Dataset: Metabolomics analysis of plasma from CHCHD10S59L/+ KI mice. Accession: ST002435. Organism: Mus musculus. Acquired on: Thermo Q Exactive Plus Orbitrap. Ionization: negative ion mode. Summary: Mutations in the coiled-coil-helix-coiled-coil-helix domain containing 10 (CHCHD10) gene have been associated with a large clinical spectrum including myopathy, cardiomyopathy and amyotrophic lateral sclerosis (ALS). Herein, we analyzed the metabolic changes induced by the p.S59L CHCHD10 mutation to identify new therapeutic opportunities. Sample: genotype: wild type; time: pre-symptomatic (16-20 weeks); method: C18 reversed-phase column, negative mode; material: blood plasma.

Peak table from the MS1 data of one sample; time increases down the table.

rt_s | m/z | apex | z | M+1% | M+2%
555 | 229.108 | 5.4e5 | 1 | 17 | -
555 | 198.150 | 4.4e5 | 1 | 13 | -
556 | 242.140 | 8.4e5 | 1 | 13 | -
556 | 197.082 | 2.5e5 | - | - | -
556 | 310.128 | 1.8e5 | - | - | -
556 | 279.085 | 1.7e5 | - | - | -
556 | 257.103 | 9.2e5 | 1 | 15 | -
556 | 244.119 | 2.3e5 | - | - | -
556 | 184.915 | 2.2e5 | - | - | -
556 | 169.086 | 1.6e5 | - | - | -
557 | 118.926 | 3.0e5 | - | - | -
557 | 203.002 | 1.6e5 | - | - | -
557 | 227.092 | 7.9e5 | 1 | 13 | -
558 | 251.102 | 3.0e5 | 1 | 11 | -
558 | 229.119 | 3.9e5 | - | - | -
558 | 245.103 | 5.0e5 | 1 | 15 | -
558 | 355.225 | 4.7e5 | 1 | 22 | -
559 | 261.135 | 4.4e5 | 1 | 12 | -
559 | 307.134 | 1.6e5 | - | - | -
559 | 118.926 | 3.3e5 | - | - | -
560 | 245.151 | 2.8e5 | 1 | 13 | -
560 | 130.086 | 2.0e5 | - | - | -
561 | 238.072 | 5.6e5 | - | - | -
561 | 263.091 | 9.2e5 | 1 | 13 | -
562 | 331.098 | 2.5e5 | - | - | -
562 | 336.962 | 1.6e5 | - | - | -
562 | 214.145 | 1.1e6 | 1 | 13 | -
562 | 417.120 | 3.1e5 | 1 | 22 | -
562 | 248.996 | 2.1e5 | - | - | -
562 | 331.078 | 1.8e5 | 1 | 19 | -
562 | 226.966 | 1.6e5 | - | - | -
563 | 353.209 | 9.4e5 | 1 | 19 | -
563 | 314.980 | 1.6e5 | - | - | -
563 | 167.035 | 5.2e5 | - | - | -
563 | 308.112 | 4.1e5 | - | - | -
563 | 268.974 | 2.8e5 | - | - | -
564 | 327.193 | 2.1e5 | - | - | -
564 | 612.332 | 1.7e5 | 2 | 67 | -
564 | 239.090 | 3.1e5 | 1 | 14 | -
564 | 118.926 | 3.1e5 | - | - | -
564 | 197.093 | 2.5e5 | 1 | 15 | -
564 | 383.220 | 1.7e5 | - | - | -
565 | 373.235 | 3.2e5 | 1 | 21 | -
565 | 252.124 | 2.2e5 | - | - | -
565 | 171.102 | 2.0e5 | - | - | -
566 | 180.972 | 5.8e5 | - | - | -
566 | 306.102 | 1.7e5 | - | - | -
566 | 241.156 | 1.6e5 | - | - | -
566 | 283.119 | 7.4e5 | 1 | 17 | -
566 | 369.204 | 1.1e6 | 1 | 21 | -
566 | 118.926 | 3.0e5 | - | - | -
566 | 359.175 | 2.6e5 | - | - | -
567 | 185.081 | 2.8e5 | - | - | -
567 | 259.119 | 2.4e5 | - | - | -
567 | 285.183 | 5.7e5 | 1 | 16 | -
567 | 455.150 | 5.1e5 | 1 | 27 | -
567 | 336.105 | 2.5e5 | 1 | 17 | -
567 | 391.201 | 1.7e5 | - | - | -
567 | 433.256 | 5.6e5 | 1 | 25 | -
568 | 322.128 | 4.5e5 | 1 | 17 | -
568 | 487.176 | 2.0e5 | 1 | 37 | -
568 | 378.919 | 2.5e5 | - | - | -
568 | 229.108 | 2.8e5 | - | - | -
568 | 297.098 | 4.5e5 | - | - | -
569 | 156.102 | 2.6e5 | - | - | -
569 | 310.932 | 4.6e5 | 1 | 9 | -
569 | 200.092 | 4.3e5 | - | - | -
569 | 118.926 | 3.1e5 | - | - | -
569 | 244.127 | 1.8e5 | - | - | -
569 | 273.089 | 1.6e5 | - | - | -
569 | 146.960 | 5.4e5 | - | - | -
570 | 102.956 | 5.0e5 | - | - | -
570 | 329.123 | 3.7e5 | 1 | 16 | -
570 | 221.082 | 4.5e5 | - | - | -
570 | 230.082 | 1.9e5 | - | - | -
571 | 258.172 | 1.7e5 | - | - | -
572 | 213.963 | 7.3e5 | - | - | -
572 | 299.162 | 8.4e5 | 1 | 17 | -
572 | 218.982 | 1.7e5 | - | - | -
572 | 207.043 | 1.6e5 | - | - | -
572 | 323.198 | 4.0e5 | 1 | 18 | -
572 | 99.925 | 1.1e6 | - | - | -
573 | 238.072 | 1.0e6 | 1 | 14 | -
573 | 375.206 | 6.8e5 | 1 | 25 | 34
573 | 118.926 | 3.6e5 | - | - | -
573 | 211.097 | 3.2e5 | - | - | -
574 | 471.181 | 8.4e5 | 1 | 30 | -
574 | 75.007 | 6.2e5 | - | - | -
574 | 92.025 | 5.0e5 | 1 | 11 | -
574 | 257.101 | 4.0e5 | - | - | -
574 | 453.223 | 2.9e5 | - | - | -
574 | 168.102 | 3.5e5 | - | - | -
574 | 321.219 | 2.3e5 | - | - | -
574 | 111.019 | 2.1e5 | - | - | -
574 | 339.229 | 3.7e5 | - | - | -
574 | 171.982 | 3.7e5 | - | - | -
574 | 311.112 | 2.6e5 | - | - | -
574 | 159.102 | 6.5e5 | - | - | -
574 | 225.113 | 2.6e5 | - | - | -
575 | 118.926 | 3.3e5 | - | - | -
575 | 79.956 | 2.1e5 | - | - | -
575 | 246.887 | 1.7e5 | - | - | -
575 | 344.978 | 1.7e5 | - | - | -
575 | 92.025 | 6.6e5 | - | - | -
575 | 428.943 | 5.6e5 | 1 | 16 | -
575 | 370.915 | 4.0e5 | - | - | -
575 | 552.971 | 3.5e5 | 1 | 32 | -
575 | 108.020 | 3.5e5 | - | - | -
575 | 290.953 | 2.6e5 | - | - | -
575 | 502.947 | 2.5e5 | - | - | -
575 | 434.960 | 5.1e5 | 1 | 16 | -
575 | 110.975 | 7.1e5 | - | - | -
575 | 361.151 | 2.9e5 | - | - | -
575 | 496.930 | 2.2e5 | - | - | -
575 | 343.011 | 1.9e5 | - | - | -
576 | 245.103 | 2.3e5 | - | - | -
576 | 288.956 | 5.1e5 | - | - | -
576 | 355.224 | 1.7e5 | - | - | -
576 | 234.997 | 1.7e5 | - | - | -
576 | 99.924 | 8.9e5 | - | - | -
576 | 219.951 | 1.9e5 | - | - | -
577 | 143.107 | 5.8e5 | 1 | 10 | -
577 | 268.156 | 4.0e5 | - | - | -
577 | 254.067 | 2.8e5 | - | - | -
577 | 382.235 | 1.9e5 | - | - | -
577 | 144.923 | 1.0e6 | - | - | -
577 | 207.066 | 2.9e5 | - | - | -
577 | 255.085 | 3.6e5 | - | - | -
578 | 143.107 | 6.1e5 | 1 | 9 | -
578 | 193.050 | 1.6e5 | - | - | -
578 | 373.235 | 8.7e5 | 1 | 14 | -
578 | 234.077 | 2.9e5 | - | - | -
578 | 245.140 | 3.2e5 | - | - | -
579 | 242.944 | 1.1e6 | - | - | -
579 | 190.928 | 2.4e5 | - | - | -
579 | 144.923 | 1.0e6 | - | - | -
579 | 248.961 | 7.1e5 | - | - | -
579 | 316.948 | 3.6e5 | - | - | -
579 | 486.212 | 4.7e5 | 1 | 24 | -
579 | 160.976 | 4.5e5 | - | - | -
579 | 231.087 | 1.7e5 | - | - | -
579 | 311.162 | 2.9e5 | 1 | 21 | -
579 | 296.112 | 1.8e5 | - | - | -
580 | 99.925 | 1.1e6 | - | - | -
581 | 463.067 | 2.3e5 | - | - | -
581 | 457.166 | 1.1e6 | - | - | -
581 | 361.191 | 7.9e5 | 1 | 17 | 38
581 | 557.218 | 4.6e5 | 1 | 36 | -
581 | 213.113 | 3.8e5 | - | - | -
581 | 325.214 | 2.6e5 | - | - | -
581 | 313.177 | 2.6e5 | - | - | -
581 | 123.080 | 2.5e5 | - | - | -
581 | 340.041 | 2.0e5 | - | - | -
581 | 329.161 | 2.9e5 | - | - | -
581 | 253.106 | 2.9e5 | - | - | -
581 | 441.085 | 2.3e5 | - | - | -
581 | 324.055 | 2.3e5 | - | - | -
581 | 239.060 | 1.9e5 | - | - | -
581 | 153.091 | 1.7e5 | - | - | -
581 | 328.026 | 1.7e5 | - | - | -
582 | 225.053 | 9.0e5 | 1 | 13 | -
582 | 169.086 | 4.9e5 | - | - | -
582 | 304.026 | 2.7e5 | - | - | -
582 | 645.219 | 2.3e5 | - | - | -
582 | 457.123 | 2.1e5 | - | - | -
582 | 201.113 | 2.0e5 | - | - | -
582 | 97.065 | 1.9e5 | - | - | -
582 | 431.123 | 1.8e5 | - | - | -
582 | 435.131 | 1.0e6 | 1 | 20 | -
582 | 428.114 | 8.6e5 | 1 | 30 | -
582 | 309.005 | 8.2e5 | 1 | 11 | -
582 | 287.023 | 4.5e5 | - | - | -
582 | 458.168 | 3.2e5 | - | - | -
582 | 245.056 | 2.9e5 | - | - | -
582 | 651.237 | 2.4e5 | - | - | -
582 | 258.172 | 1.9e5 | - | - | -
582 | 667.201 | 1.8e5 | - | - | -
582 | 388.210 | 1.6e5 | - | - | -
582 | 332.021 | 8.9e5 | 1 | 11 | -
582 | 272.054 | 4.1e5 | - | - | -
582 | 128.949 | 2.6e5 | - | - | -
583 | 255.073 | 2.6e5 | - | - | -
583 | 513.319 | 2.3e5 | - | - | -
583 | 256.119 | 2.2e5 | - | - | -
583 | 503.120 | 1.9e5 | - | - | -
583 | 339.038 | 9.8e5 | - | - | -
583 | 318.041 | 6.0e5 | 1 | 14 | -
583 | 343.188 | 2.8e5 | - | - | -
583 | 181.050 | 2.3e5 | - | - | -
583 | 496.103 | 2.2e5 | - | - | -
583 | 293.042 | 2.1e5 | - | - | -
583 | 386.029 | 1.6e5 | - | - | -
583 | 345.055 | 9.9e5 | 1 | 16 | -
583 | 513.228 | 5.8e5 | - | - | -
583 | 117.918 | 5.5e5 | - | - | -
583 | 175.097 | 2.8e5 | - | - | -
583 | 400.008 | 2.7e5 | 1 | 33 | -
583 | 132.922 | 5.2e5 | - | - | -
583 | 267.039 | 4.3e5 | - | - | -
583 | 289.023 | 3.4e5 | - | - | -
583 | 215.009 | 1.9e5 | - | - | -
583 | 269.036 | 1.9e5 | - | - | -
584 | 118.926 | 4.4e5 | - | - | -
584 | 397.094 | 4.2e5 | 1 | 26 | -
584 | 348.998 | 3.0e5 | - | - | -
584 | 96.968 | 2.1e5 | - | - | -
584 | 217.108 | 3.9e5 | - | - | -
584 | 318.204 | 3.1e5 | - | - | -
584 | 509.136 | 2.1e5 | - | - | -
584 | 407.025 | 3.6e5 | - | - | -
584 | 79.956 | 1.8e5 | - | - | -
585 | 419.077 | 3.2e5 | - | - | -
585 | 412.246 | 1.6e5 | - | - | -
585 | 413.043 | 2.5e5 | - | - | -
585 | 269.140 | 2.1e5 | - | - | -
585 | 118.926 | 3.3e5 | - | - | -
585 | 244.966 | 2.3e5 | - | - | -
585 | 190.006 | 2.1e5 | - | - | -
586 | 258.135 | 1.1e6 | 1 | 14 | -
586 | 299.162 | 4.7e5 | 1 | 12 | -
586 | 131.034 | 3.0e5 | - | - | -
586 | 141.091 | 1.9e5 | - | - | -
586 | 390.970 | 1.7e5 | - | - | -
586 | 188.006 | 3.9e5 | - | - | -
586 | 322.982 | 3.2e5 | - | - | -
586 | 68.994 | 9.1e5 | - | - | -
586 | 316.965 | 3.1e5 | - | - | -
586 | 79.956 | 2.3e5 | - | - | -
586 | 255.998 | 1.9e5 | - | - | -
587 | 119.034 | 3.4e5 | - | - | -
587 | 484.233 | 2.4e5 | - | - | -
587 | 353.209 | 5.0e5 | - | - | -
587 | 254.101 | 3.8e5 | - | - | -
587 | 271.130 | 2.1e5 | - | - | -
587 | 128.949 | 1.7e5 | - | - | -
587 | 114.933 | 6.4e5 | - | - | -
588 | 226.145 | 3.7e5 | - | - | -
588 | 165.978 | 2.8e5 | - | - | -
588 | 272.898 | 2.5e5 | - | - | -
588 | 277.106 | 1.8e5 | - | - | -
588 | 162.055 | 1.8e5 | - | - | -
588 | 384.953 | 1.7e5 | - | - | -
588 | 255.124 | 9.4e5 | 1 | 16 | -
588 | 339.104 | 1.9e5 | - | - | -
588 | 253.145 | 2.3e5 | - | - | -
589 | 239.090 | 9.7e5 | 1 | 12 | -
589 | 259.119 | 7.1e5 | - | - | -
589 | 203.128 | 5.1e5 | 1 | 15 | -
589 | 270.901 | 2.8e5 | - | - | -
589 | 189.113 | 2.1e5 | - | - | -
589 | 271.117 | 5.0e5 | - | - | -
589 | 225.113 | 2.6e5 | - | - | -
589 | 213.074 | 2.5e5 | - | - | -
589 | 307.078 | 2.3e5 | - | - | -
589 | 301.061 | 1.9e5 | - | - | -
589 | 295.167 | 7.2e5 | 1 | 14 | -
589 | 451.208 | 2.2e5 | - | - | -
590 | 373.190 | 9.9e5 | 1 | 23 | 33
590 | 400.209 | 2.9e5 | 1 | 20 | -
590 | 280.117 | 1.9e5 | - | - | -
590 | 118.926 | 3.7e5 | - | - | -
591 | 152.034 | 2.7e5 | - | - | -
591 | 569.218 | 1.6e5 | - | - | -
591 | 132.867 | 2.4e5 | - | - | -
591 | 268.156 | 1.1e6 | 1 | 16 | -
591 | 222.080 | 1.1e6 | 1 | 10 | 4
591 | 265.106 | 7.4e5 | 1 | 15 | -
591 | 427.155 | 2.7e5 | 1 | 24 | -
591 | 460.213 | 2.3e5 | 1 | 26 | -
591 | 169.086 | 2.2e5 | - | - | -
591 | 333.094 | 2.0e5 | - | - | -
592 | 252.070 | 2.5e5 | - | - | -
592 | 295.203 | 2.1e5 | - | - | -
592 | 331.180 | 3.3e5 | 1 | 23 | 32
592 | 194.045 | 2.1e5 | - | - | -
592 | 279.085 | 1.7e5 | - | - | -
592 | 359.126 | 6.6e5 | - | - | -
592 | 167.107 | 1.9e5 | - | - | -
592 | 336.144 | 1.7e5 | - | - | -
592 | 211.097 | 8.1e5 | 1 | 14 | -
593 | 372.193 | 3.8e5 | - | - | -
593 | 173.118 | 6.8e5 | 1 | 11 | -
593 | 426.204 | 4.3e5 | 1 | 22 | -
594 | 253.051 | 5.0e5 | 1 | 14 | -
594 | 118.926 | 3.7e5 | - | - | -
594 | 185.027 | 7.5e5 | - | - | -
594 | 387.251 | 7.8e5 | 1 | 19 | -
594 | 134.060 | 3.9e5 | 1 | 14 | -
594 | 319.203 | 1.8e5 | - | - | -
595 | 178.050 | 3.1e5 | - | - | -
595 | 308.112 | 6.9e5 | - | - | -
595 | 227.129 | 2.6e5 | - | - | -
595 | 200.129 | 1.9e5 | - | - | -
596 | 297.135 | 4.3e5 | 1 | 16 | -
596 | 376.100 | 1.7e5 | - | - | -
597 | 199.097 | 3.3e5 | - | - | -
597 | 296.148 | 2.3e5 | - | - | -
597 | 471.181 | 2.3e5 | - | - | -
597 | 443.289 | 1.8e5 | 1 | 22 | -
597 | 375.206 | 1.7e5 | - | - | -
597 | 506.217 | 1.7e5 | - | - | -
597 | 215.092 | 2.5e5 | - | - | -
598 | 299.198 | 7.9e5 | 1 | 22 | -
598 | 245.103 | 4.5e5 | 1 | 16 | -
598 | 255.114 | 2.2e5 | - | - | -
598 | 341.209 | 9.2e5 | - | - | -
598 | 253.070 | 4.9e5 | 1 | 12 | -
598 | 399.251 | 3.0e5 | - | - | -
598 | 280.117 | 2.7e5 | - | - | -
598 | 153.055 | 2.6e5 | - | - | -
598 | 155.071 | 2.1e5 | - | - | -
598 | 339.229 | 2.0e5 | - | - | -
598 | 273.135 | 1.9e5 | - | - | -
598 | 245.140 | 1.7e5 | - | - | -
598 | 185.081 | 1.0e6 | 1 | 10 | -
598 | 357.240 | 6.9e5 | 1 | 19 | -
599 | 257.140 | 4.4e5 | - | - | -
599 | 167.107 | 1.9e5 | - | - | -
599 | 342.212 | 1.8e5 | - | - | -
599 | 375.167 | 7.4e5 | 1 | 19 | -
599 | 343.224 | 2.2e5 | - | - | -
599 | 273.154 | 2.1e5 | - | - | -
599 | 340.138 | 2.0e5 | - | - | -
600 | 397.149 | 1.6e5 | - | - | -
600 | 258.171 | 1.7e5 | - | - | -
601 | 355.225 | 2.1e5 | - | - | -
601 | 333.183 | 5.9e5 | 1 | 22 | -
602 | 225.113 | 8.1e5 | 1 | 14 | -
602 | 231.124 | 4.4e5 | 1 | 11 | -
602 | 282.172 | 1.6e5 | - | - | -
603 | 360.240 | 3.4e5 | - | - | -
603 | 247.155 | 1.8e5 | - | - | -
603 | 387.251 | 1.6e5 | 1 | 25 | -
604 | 350.120 | 5.8e5 | 1 | 18 | -
604 | 418.108 | 2.1e5 | - | - | -
604 | 197.118 | 2.1e5 | - | - | -
604 | 272.104 | 1.8e5 | - | - | -
604 | 412.091 | 1.6e5 | - | - | -
604 | 134.060 | 3.6e5 | - | - | -
604 | 344.103 | 2.4e5 | - | - | -
604 | 314.071 | 2.1e5 | - | - | -
604 | 178.050 | 4.4e5 | - | - | -
604 | 236.127 | 3.3e5 | - | - | -
605 | 475.183 | 2.4e5 | 1 | 29 | -
605 | 169.086 | 2.1e5 | - | - | -
605 | 417.261 | 3.6e5 | - | - | -
605 | 193.035 | 3.5e5 | - | - | -
605 | 373.187 | 2.1e5 | - | - | -
605 | 275.151 | 4.4e5 | - | - | -
605 | 227.090 | 7.0e5 | 1 | 10 | -
606 | 466.293 | 1.6e5 | 1 | 27 | -
606 | 118.926 | 3.3e5 | - | - | -
607 | 285.135 | 7.5e5 | 1 | 16 | -
607 | 245.103 | 5.1e5 | 1 | 11 | -
607 | 345.196 | 8.8e5 | 1 | 17 | 30
607 | 441.171 | 8.1e5 | 1 | 32 | -
607 | 309.219 | 2.1e5 | - | - | -
608 | 372.214 | 1.7e5 | - | - | -
608 | 257.140 | 5.8e5 | 1 | 15 | -
608 | 259.119 | 3.6e5 | - | - | -
608 | 270.172 | 3.5e5 | 1 | 24 | -
608 | 229.108 | 1.7e5 | - | - | -
609 | 118.926 | 3.4e5 | - | - | -
609 | 623.419 | 2.5e5 | 1 | 55 | -
609 | 286.167 | 1.7e5 | - | - | -
609 | 282.172 | 2.6e5 | - | - | -
610 | 357.204 | 1.6e5 | - | - | -
610 | 428.227 | 2.3e5 | - | - | -
610 | 462.229 | 1.9e5 | - | - | -
611 | 185.081 | 2.0e5 | - | - | -
611 | 221.058 | 2.6e5 | - | - | -
612 | 311.151 | 1.9e5 | - | - | -
612 | 241.108 | 4.8e5 | 1 | 15 | -
612 | 466.222 | 2.6e5 | - | - | -
612 | 397.235 | 2.3e5 | 1 | 23 | -
613 | 325.214 | 7.0e5 | - | - | -
613 | 153.018 | 2.5e5 | - | - | -
613 | 589.435 | 1.9e5 | 1 | 42 | -
613 | 316.213 | 1.8e5 | - | - | -
614 | 245.140 | 7.0e5 | 1 | 14 | -
614 | 291.122 | 5.8e5 | - | - | -
614 | 372.214 | 4.8e5 | - | - | -
614 | 211.097 | 2.3e5 | - | - | -
614 | 259.155 | 2.3e5 | - | - | -
614 | 347.162 | 1.9e5 | - | - | -
614 | 359.109 | 1.7e5 | - | - | -
614 | 239.090 | 3.4e5 | 1 | 13 | -
614 | 444.218 | 1.9e5 | 1 | 22 | -
615 | 285.135 | 6.1e5 | 1 | 19 | -
615 | 414.097 | 2.2e5 | 1 | 24 | 32
615 | 310.932 | 7.4e5 | - | - | -
615 | 288.161 | 4.5e5 | 1 | 20 | -
616 | 295.117 | 3.2e5 | 1 | 19 | -
616 | 100.932 | 2.8e5 | - | - | -
617 | 132.867 | 2.3e5 | - | - | -
617 | 313.178 | 3.5e5 | - | - | -
617 | 199.097 | 1.8e5 | - | - | -
617 | 117.918 | 7.1e5 | - | - | -
617 | 423.212 | 3.9e5 | - | - | -
617 | 118.926 | 3.9e5 | - | - | -
